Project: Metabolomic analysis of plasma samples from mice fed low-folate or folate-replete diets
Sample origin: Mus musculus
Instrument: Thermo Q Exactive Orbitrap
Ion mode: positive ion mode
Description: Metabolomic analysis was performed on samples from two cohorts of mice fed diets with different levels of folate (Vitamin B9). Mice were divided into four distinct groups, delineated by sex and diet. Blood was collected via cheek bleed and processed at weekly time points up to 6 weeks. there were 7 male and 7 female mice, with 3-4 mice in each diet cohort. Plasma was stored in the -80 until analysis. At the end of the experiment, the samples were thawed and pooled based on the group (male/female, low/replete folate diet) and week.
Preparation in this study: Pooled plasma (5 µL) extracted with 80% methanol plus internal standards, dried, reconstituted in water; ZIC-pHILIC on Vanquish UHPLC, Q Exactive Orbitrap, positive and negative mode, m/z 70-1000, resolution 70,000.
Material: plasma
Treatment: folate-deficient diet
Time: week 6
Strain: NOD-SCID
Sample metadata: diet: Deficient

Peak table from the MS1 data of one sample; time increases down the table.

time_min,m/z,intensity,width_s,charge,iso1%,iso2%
11.93,109.101,1.3e5,17,-,-,-
11.95,735.456,2.6e5,14,-,-,-
11.95,834.599,2.2e5,26,-,-,-
11.95,796.722,1.9e5,11,-,-,-
11.97,201.984,3.5e5,13,-,-,-
11.97,309.165,2.2e5,35,-,-,-
11.97,212.105,2.2e5,20,-,-,-
11.97,144.065,1.2e5,12,-,-,-
11.99,290.087,2.1e5,70,-,-,-
12.01,847.012,2.2e5,11,-,-,-
12.01,290.269,1.1e5,13,-,-,-
12.03,129.102,1.7e5,12,-,-,-
12.05,735.615,1.7e5,7,-,-,-
12.05,641.148,1.6e5,8,-,-,-
12.05,136.022,1.1e5,13,-,-,-
12.07,619.165,6.8e5,12,1,20,-
12.07,613.157,5.7e5,12,-,-,-
12.07,310.087,3.3e5,10,-,-,-
12.07,307.083,2.7e5,8,-,-,-
12.07,235.080,2.6e5,50,-,-,-
12.09,128.953,3.8e5,42,-,-,-
12.09,147.113,3.5e5,19,-,-,-
12.09,236.073,1.9e5,25,-,-,-
12.09,313.175,1.2e5,11,-,-,-
12.11,813.615,1.6e5,10,-,-,-
12.13,798.614,2.0e5,13,-,-,-
12.13,782.566,1.7e5,32,-,-,-
12.15,774.006,1.6e5,10,-,-,-
12.17,755.711,2.2e5,15,-,-,-
12.17,798.726,2.0e5,13,-,-,-
12.17,715.706,1.5e5,7,-,-,-
12.19,822.161,2.7e5,23,-,-,-
12.19,166.097,2.4e5,103,-,-,-
12.21,811.601,2.9e5,18,-,-,-
12.21,175.144,2.6e5,7,-,-,-
12.21,150.027,1.4e5,26,-,-,-
12.21,822.070,1.4e5,10,-,-,-
12.21,172.116,1.3e5,91,-,-,-
12.23,755.770,3.4e5,8,-,-,-
12.23,776.594,1.8e5,10,-,-,-
